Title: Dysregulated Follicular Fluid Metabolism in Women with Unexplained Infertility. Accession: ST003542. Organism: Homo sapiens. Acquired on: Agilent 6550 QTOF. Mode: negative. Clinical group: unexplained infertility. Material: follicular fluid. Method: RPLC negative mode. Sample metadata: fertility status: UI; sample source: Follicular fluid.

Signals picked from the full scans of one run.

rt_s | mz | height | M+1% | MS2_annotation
651 | 637.532 | 2.2e4 | 41 |
651 | 673.509 | 1.8e4 | 49 |
651 | 761.528 | 6.8e3 | - |
654 | 747.548 | 3.3e5 | - |
654 | 737.528 | 2.9e5 | - |
654 | 738.520 | 1.4e5 | 73 |
654 | 762.501 | 7.4e4 | - |
654 | 687.537 | 5.3e4 | 38 |
654 | 714.500 | 4.9e4 | 40 | PE 34:2, C39H74NO8P [M-H]-
654 | 733.539 | 1.7e4 | - |
654 | 537.481 | 1.6e4 | - |
654 | 563.494 | 9.4e3 | - |
654 | 555.378 | 8.5e3 | - |
654 | 814.510 | 7.7e3 | - |
657 | 746.515 | 1.7e5 | - |
657 | 599.521 | 8.6e4 | - |
657 | 749.534 | 8.3e4 | - |
657 | 769.510 | 8.0e4 | 47 |
657 | 722.507 | 7.9e4 | - |
657 | 723.514 | 6.3e4 | 57 |
657 | 764.515 | 5.5e4 | 42 |
657 | 601.519 | 3.0e4 | 49 |
657 | 800.535 | 1.9e4 | 48 |
657 | 773.569 | 1.7e4 | - |
657 | 698.504 | 1.2e4 | 45 |
657 | 824.536 | 9.8e3 | 54 |
657 | 651.469 | 9.6e3 | 45 |
657 | 842.616 | 9.0e3 | 56 |
661 | 465.299 | 6.9e4 | 28 |
661 | 721.510 | 4.8e4 | - |
661 | 628.538 | 1.3e4 | - |
661 | 753.520 | 1.2e4 | 54 |
661 | 505.330 | 1.0e4 | - |
661 | 755.528 | 7.7e3 | 48 |
661 | 627.469 | 7.4e3 | 53 |
665 | 766.531 | 1.9e5 | 44 |
665 | 742.531 | 1.1e5 | 40 |
665 | 680.567 | 5.0e4 | 42 |
665 | 790.528 | 4.7e4 | 50 |
665 | 844.632 | 3.3e4 | 49 |
665 | 818.615 | 3.1e4 | 49 |
665 | 729.515 | 2.9e4 | 52 |
665 | 716.514 | 2.0e4 | 41 |
665 | 654.551 | 1.8e4 | - |
665 | 653.482 | 1.7e4 | 41 |
665 | 731.524 | 1.7e4 | 45 |
665 | 627.551 | 1.1e4 | - |
665 | 700.520 | 7.4e3 | 55 |
665 | 630.541 | 6.7e3 | - |
668 | 750.536 | 1.2e5 | 42 |
668 | 656.567 | 6.5e4 | 44 |
668 | 850.551 | 5.1e4 | 52 |
668 | 774.534 | 3.8e4 | 49 |
668 | 776.544 | 2.9e4 | 41 |
668 | 726.534 | 2.5e4 | - |
668 | 509.325 | 1.8e4 | 29 |
668 | 655.495 | 1.3e4 | - |
668 | 493.330 | 1.2e4 | 33 |
668 | 705.514 | 7.4e3 | 55 |
668 | 507.344 | 7.2e3 | - |
668 | 834.624 | 6.4e3 | - |
672 | 826.552 | 2.2e5 | 47 |
672 | 682.583 | 1.8e5 | 42 |
672 | 816.524 | 1.2e5 | 44 |
672 | 670.583 | 5.7e4 | 40 |
672 | 846.646 | 4.0e4 | 46 |
672 | 702.602 | 1.1e4 | 47 |
672 | 666.588 | 7.4e3 | - |
672 | 862.638 | 7.3e3 | 53 |
672 | 692.609 | 7.0e3 | 49 |
672 | 769.612 | 6.9e3 | 52 |
674 | 684.598 | 2.7e5 | 41 |
674 | 833.511 | 2.0e5 | 46 |
674 | 840.523 | 2.8e4 | 50 |
674 | 778.554 | 2.0e4 | 45 |
674 | 881.508 | 1.4e4 | 52 |
674 | 807.498 | 1.2e4 | - |
674 | 694.624 | 1.0e4 | 53 |
678 | 802.553 | 3.6e5 | 43 |
678 | 857.510 | 2.1e5 | 43 |
678 | 792.525 | 2.1e5 | 43 |
678 | 859.523 | 1.0e5 | 40 |
678 | 835.524 | 1.0e5 | 41 |
678 | 883.524 | 6.5e4 | 46 |
678 | 852.565 | 3.2e4 | 47 |
678 | 842.532 | 2.5e4 | 50 |
678 | 773.526 | 1.8e4 | - | PG 36:2, C42H79O10P [M-H]-
678 | 698.612 | 1.4e4 | - |
678 | 810.527 | 1.4e4 | - |
678 | 809.513 | 8.8e3 | - |
678 | 789.527 | 6.8e3 | - |
681 | 828.565 | 1.1e5 | 44 |
681 | 818.532 | 8.5e4 | 41 |
681 | 871.529 | 1.2e4 | 55 |
686 | 885.542 | 1.2e6 | 49 | C47H82O13P-
686 | 861.542 | 4.3e5 | 46 |
686 | 834.700 | 3.0e4 | 57 |
686 | 909.540 | 2.3e4 | 49 |
686 | 867.623 | 1.2e4 | 56 |
686 | 812.561 | 1.1e4 | 54 |
686 | 838.575 | 1.0e4 | 49 |
686 | 808.538 | 9.0e3 | - |
686 | 786.552 | 6.8e3 | 49 |
690 | 794.532 | 1.3e5 | 40 |
690 | 836.710 | 2.4e4 | 51 |
690 | 911.552 | 1.7e4 | 47 |
690 | 838.722 | 1.2e4 | 43 |
690 | 869.634 | 7.2e3 | - |
690 | 810.697 | 6.7e3 | 63 |
694 | 804.565 | 1.7e5 | 39 |
694 | 854.583 | 1.4e5 | 49 |
694 | 844.553 | 1.0e5 | 47 |
694 | 878.581 | 1.7e4 | 53 |
694 | 868.553 | 1.4e4 | 54 |
694 | 913.567 | 1.1e4 | 52 |
699 | 830.583 | 2.6e5 | 46 |
699 | 820.554 | 1.5e5 | 44 |
699 | 944.807 | 3.3e4 | 61 |
699 | 775.583 | 1.8e4 | 42 |
699 | 770.558 | 1.7e4 | 45 |
699 | 942.792 | 1.5e4 | 56 |
699 | 918.791 | 1.4e4 | 61 |
699 | 920.803 | 1.3e4 | 54 |
699 | 880.594 | 1.2e4 | 46 |
699 | 765.556 | 1.1e4 | - |
699 | 840.597 | 8.6e3 | 53 |
699 | 968.806 | 7.1e3 | - |
703 | 856.597 | 6.5e4 | 44 |
703 | 946.819 | 2.7e4 | 53 |
703 | 801.598 | 8.5e3 | - |
703 | 872.574 | 6.9e3 | 48 |
703 | 791.572 | 6.4e3 | - |
706 | 853.630 | 9.0e3 | - |
706 | 882.608 | 8.5e3 | 50 |
714 | 855.649 | 8.6e4 | 44 |
714 | 829.634 | 6.3e4 | - |
714 | 803.616 | 2.8e4 | - |
714 | 793.586 | 2.2e4 | - |
714 | 795.592 | 1.1e4 | - |
717 | 845.622 | 7.0e4 | 52 |
717 | 819.605 | 5.0e4 | - |
717 | 769.610 | 7.5e3 | 55 |
725 | 843.646 | 1.9e4 | 52 |
730 | 833.623 | 2.3e4 | 46 |
730 | 807.603 | 7.4e3 | - |
734 | 857.665 | 1.5e5 | 49 |
734 | 986.746 | 4.1e4 | 58 |
734 | 960.731 | 3.9e4 | 58 |
734 | 984.731 | 1.8e4 | 61 |
734 | 936.730 | 7.9e3 | 64 |
738 | 847.637 | 2.0e5 | 46 |
738 | 831.648 | 7.3e4 | 45 |
738 | 988.761 | 4.8e4 | 58 |
738 | 797.642 | 1.9e4 | 45 |
738 | 771.626 | 1.1e4 | 45 |
738 | 671.258 | 8.7e3 | 44 |
743 | 821.619 | 9.7e4 | 45 |
743 | 964.760 | 1.1e4 | 65 |
751 | 835.635 | 5.6e4 | 43 |
751 | 571.489 | 3.4e4 | 37 |
751 | 845.655 | 3.3e4 | 51 |
751 | 599.520 | 2.9e4 | 38 |
756 | 849.648 | 2.1e5 | 44 |
756 | 859.679 | 8.9e4 | 44 |
760 | 799.658 | 1.4e4 | 46 |
765 | 905.590 | 7.4e3 | 57 |
775 | 907.603 | 1.4e4 | 48 |
811 | 766.528 | 7.5e3 | - |
820 | 266.987 | 8.8e3 | - |
848 | 840.520 | 1.1e4 | - |
858 | 816.521 | 4.2e4 | - |
863 | 742.529 | 9.4e3 | - |
868 | 827.552 | 1.1e4 | - |
872 | 828.562 | 1.6e4 | - |
877 | 802.549 | 4.2e4 | - |
877 | 817.524 | 1.9e4 | - |
877 | 819.534 | 1.6e4 | - |
877 | 805.565 | 7.9e3 | - |
882 | 842.530 | 1.1e4 | - |
887 | 796.534 | 1.4e4 | 39 |
887 | 850.481 | 9.5e3 | 49 |
887 | 855.576 | 7.9e3 | - |
891 | 818.530 | 3.6e4 | - |
891 | 845.555 | 1.5e4 | - |
891 | 847.564 | 9.1e3 | - |
891 | 823.557 | 8.3e3 | 44 |
891 | 829.566 | 7.6e3 | - |
891 | 850.550 | 7.3e3 | - |
891 | 878.505 | 7.0e3 | - |
896 | 830.579 | 2.2e4 | - |
901 | 792.522 | 8.1e4 | 43 |
901 | 826.549 | 2.1e4 | - |
906 | 820.550 | 4.7e4 | 49 |
906 | 846.558 | 1.7e4 | - |
906 | 854.569 | 1.4e4 | - |
910 | 831.583 | 1.1e4 | - |
910 | 852.484 | 8.7e3 | 45 |
916 | 844.550 | 2.8e4 | - |
916 | 856.586 | 6.4e3 | - |
930 | 804.562 | 1.9e4 | - |
930 | 282.983 | 6.5e3 | - |
930 | 354.992 | 6.4e3 | - |
944 | 304.987 | 7.8e3 | - |
958 | 164.833 | 4.4e4 | - |
958 | 166.831 | 1.6e4 | - |
986 | 160.838 | 1.2e5 | 4 |
986 | 847.630 | 2.6e4 | 48 |
986 | 144.866 | 2.3e4 | - |
986 | 148.860 | 7.4e3 | - |
986 | 158.843 | 6.7e3 | - |
995 | 845.620 | 1.2e4 | 57 |
995 | 282.983 | 8.1e3 | - |
1000 | 298.991 | 9.8e3 | - |
1000 | 328.989 | 7.0e3 | - |
1004 | 473.276 | 7.6e4 | 28 |
1004 | 311.163 | 4.9e4 | - |
1004 | 325.179 | 4.5e4 | - |
1004 | 242.982 | 3.3e4 | - |
1004 | 180.986 | 3.0e4 | - |
1004 | 885.538 | 2.8e4 | 52 |
1004 | 254.983 | 2.8e4 | - |
1004 | 266.983 | 2.6e4 | - |
1004 | 204.985 | 2.6e4 | - |
1004 | 265.143 | 2.6e4 | - |
1004 | 192.985 | 2.5e4 | - |
1004 | 339.194 | 2.3e4 | - |
1004 | 304.982 | 2.2e4 | - |
1004 | 216.986 | 2.0e4 | - |
1004 | 230.984 | 2.0e4 | - |
1004 | 218.985 | 2.0e4 | - |
1004 | 116.993 | 1.9e4 | - |
1004 | 292.981 | 1.8e4 | - |
1004 | 369.167 | 1.8e4 | - |
1004 | 286.987 | 1.7e4 | - |
1004 | 130.989 | 1.7e4 | - |
1004 | 280.980 | 1.6e4 | - |
1004 | 316.983 | 1.6e4 | - |
1004 | 358.989 | 1.5e4 | - |
1004 | 324.987 | 1.5e4 | - |
1004 | 268.985 | 1.5e4 | - |
1004 | 340.989 | 1.5e4 | - |
1004 | 418.990 | 1.5e4 | - |
1004 | 390.991 | 1.5e4 | - |
1004 | 228.986 | 1.5e4 | - |
1004 | 374.986 | 1.5e4 | - |
1004 | 297.147 | 1.5e4 | - |
1004 | 336.988 | 1.5e4 | - |
1004 | 368.990 | 1.5e4 | - |
1004 | 356.989 | 1.4e4 | - |
1004 | 318.988 | 1.4e4 | - |
1004 | 342.982 | 1.4e4 | - |
1004 | 308.990 | 1.4e4 | - |
1004 | 220.981 | 1.4e4 | - |
1004 | 386.989 | 1.4e4 | - |
1004 | 236.987 | 1.4e4 | - |
1004 | 400.994 | 1.4e4 | - |
1004 | 440.991 | 1.4e4 | - |
1004 | 278.985 | 1.4e4 | - |
1004 | 170.984 | 1.4e4 | - |
1004 | 290.983 | 1.3e4 | - |
1004 | 450.993 | 1.3e4 | - |
1004 | 380.989 | 1.3e4 | - |
1004 | 326.986 | 1.3e4 | - |
1004 | 293.173 | 1.3e4 | - |
1004 | 300.990 | 1.3e4 | - |
1004 | 322.991 | 1.3e4 | - |
1004 | 354.985 | 1.3e4 | - |
1004 | 264.987 | 1.3e4 | - |
1004 | 276.988 | 1.2e4 | - |
1004 | 376.986 | 1.2e4 | - |
1004 | 372.994 | 1.2e4 | - |
1004 | 250.991 | 1.2e4 | - |
1004 | 422.994 | 1.2e4 | - |
1004 | 430.991 | 1.2e4 | - |
1004 | 330.988 | 1.2e4 | - |
1004 | 360.989 | 1.2e4 | - |
1004 | 472.994 | 1.2e4 | - |
1004 | 248.988 | 1.2e4 | - |
1004 | 232.982 | 1.2e4 | - |
1004 | 262.990 | 1.2e4 | - |
1004 | 302.985 | 1.2e4 | - |
1004 | 348.989 | 1.2e4 | - |
1004 | 408.988 | 1.2e4 | - |
1004 | 366.987 | 1.1e4 | - |
1004 | 244.985 | 1.1e4 | - |
1004 | 382.994 | 1.1e4 | - |
1004 | 454.995 | 1.1e4 | - |
1004 | 404.992 | 1.1e4 | - |
1004 | 306.990 | 1.1e4 | - |
1004 | 362.991 | 1.1e4 | - |
1004 | 196.982 | 1.1e4 | - |
1004 | 154.989 | 1.1e4 | - |
1004 | 350.991 | 1.1e4 | - |
1004 | 406.990 | 1.1e4 | - |
1004 | 468.994 | 1.1e4 | - |
1004 | 436.992 | 1.1e4 | - |
1004 | 490.991 | 1.1e4 | - |
1004 | 414.991 | 1.1e4 | - |
1004 | 392.987 | 1.1e4 | - |
1004 | 240.986 | 1.1e4 | - |
1004 | 438.993 | 1.1e4 | - |
1004 | 398.993 | 1.0e4 | - |
1004 | 338.994 | 1.0e4 | - |
1004 | 224.992 | 1.0e4 | - |
1004 | 504.996 | 1.0e4 | - |
1004 | 344.987 | 1.0e4 | - |
1004 | 394.991 | 1.0e4 | - |
1004 | 291.000 | 1.0e4 | - |
1004 | 432.995 | 1.0e4 | - |
1004 | 456.993 | 1.0e4 | - |
1004 | 284.991 | 1.0e4 | - |
1004 | 310.989 | 1.0e4 | - |
1004 | 334.989 | 1.0e4 | - |
1004 | 500.994 | 1.0e4 | - |
1004 | 462.996 | 1.0e4 | - |
1004 | 314.988 | 1.0e4 | - |
1004 | 486.995 | 9.9e3 | - |
1004 | 458.992 | 9.8e3 | - |
1004 | 388.994 | 9.8e3 | - |
1004 | 396.992 | 9.8e3 | - |
1004 | 488.993 | 9.8e3 | - |
1004 | 550.997 | 9.8e3 | - |
1004 | 452.994 | 9.8e3 | - |
1004 | 352.988 | 9.7e3 | - |
1004 | 482.995 | 9.7e3 | - |
1004 | 522.994 | 9.7e3 | - |
1004 | 294.985 | 9.7e3 | - |
1004 | 480.992 | 9.7e3 | - |
1004 | 536.998 | 9.6e3 | - |
1004 | 178.990 | 9.6e3 | - |
1004 | 512.995 | 9.6e3 | - |
1004 | 434.993 | 9.6e3 | - |
1004 | 364.991 | 9.6e3 | - |
1004 | 274.989 | 9.6e3 | - |
1004 | 208.983 | 9.5e3 | - |
1004 | 444.994 | 9.5e3 | - |
1004 | 532.996 | 9.5e3 | - |
1004 | 332.990 | 9.4e3 | - |
1004 | 378.991 | 9.4e3 | - |
1004 | 412.995 | 9.3e3 | - |
1004 | 586.998 | 9.2e3 | - |
1004 | 402.990 | 9.2e3 | - |
1004 | 272.992 | 9.2e3 | - |
1004 | 448.993 | 9.2e3 | - |
1004 | 494.997 | 9.2e3 | - |
1004 | 554.996 | 9.2e3 | - |
1004 | 168.987 | 9.2e3 | - |
1004 | 424.993 | 9.1e3 | - |
1004 | 442.990 | 9.1e3 | - |
1004 | 384.992 | 9.1e3 | - |
1004 | 474.995 | 9.1e3 | - |
1004 | 466.994 | 9.1e3 | - |
1004 | 569.001 | 9.0e3 | - |
1004 | 530.994 | 9.0e3 | - |
1004 | 410.993 | 9.0e3 | - |
1004 | 162.996 | 9.0e3 | - |
1004 | 420.996 | 9.0e3 | - |
1004 | 370.993 | 8.9e3 | - |
1004 | 564.998 | 8.8e3 | - |
1004 | 502.996 | 8.8e3 | - |
1004 | 514.997 | 8.7e3 | - |
1004 | 460.993 | 8.7e3 | - |
1004 | 518.995 | 8.7e3 | - |
1004 | 546.998 | 8.7e3 | - |
1004 | 562.996 | 8.7e3 | - |
1004 | 619.003 | 8.7e3 | - |
1004 | 200.994 | 8.6e3 | - |
1004 | 186.993 | 8.6e3 | - |
1004 | 252.988 | 8.6e3 | - |
1004 | 346.992 | 8.5e3 | - |
1004 | 604.998 | 8.5e3 | - |
1004 | 226.991 | 8.5e3 | - |
1004 | 142.989 | 8.4e3 | - |
1004 | 260.990 | 8.4e3 | - |
1004 | 615.000 | 8.4e3 | - |
1004 | 146.984 | 8.3e3 | - |
1004 | 510.997 | 8.3e3 | - |
1004 | 214.990 | 8.3e3 | - |
1004 | 854.573 | 8.3e3 | - |
1004 | 492.996 | 8.2e3 | - |
1004 | 583.002 | 8.2e3 | - |
1004 | 651.003 | 8.2e3 | - |
1004 | 637.001 | 8.2e3 | - |
1004 | 528.998 | 8.1e3 | - |
1004 | 194.985 | 8.1e3 | - |
1004 | 320.986 | 8.1e3 | - |
1004 | 464.997 | 8.1e3 | - |
1004 | 545.001 | 8.0e3 | - |
1004 | 572.999 | 8.0e3 | - |
1004 | 633.004 | 8.0e3 | - |
1004 | 478.997 | 8.0e3 | - |
1004 | 446.995 | 8.0e3 | - |
1004 | 524.997 | 8.0e3 | - |
1004 | 548.998 | 7.9e3 | - |
1004 | 498.997 | 7.9e3 | - |
1004 | 540.996 | 7.9e3 | - |
1004 | 296.992 | 7.8e3 | - |
1004 | 484.995 | 7.8e3 | - |
1004 | 470.996 | 7.8e3 | - |
1004 | 534.998 | 7.8e3 | - |
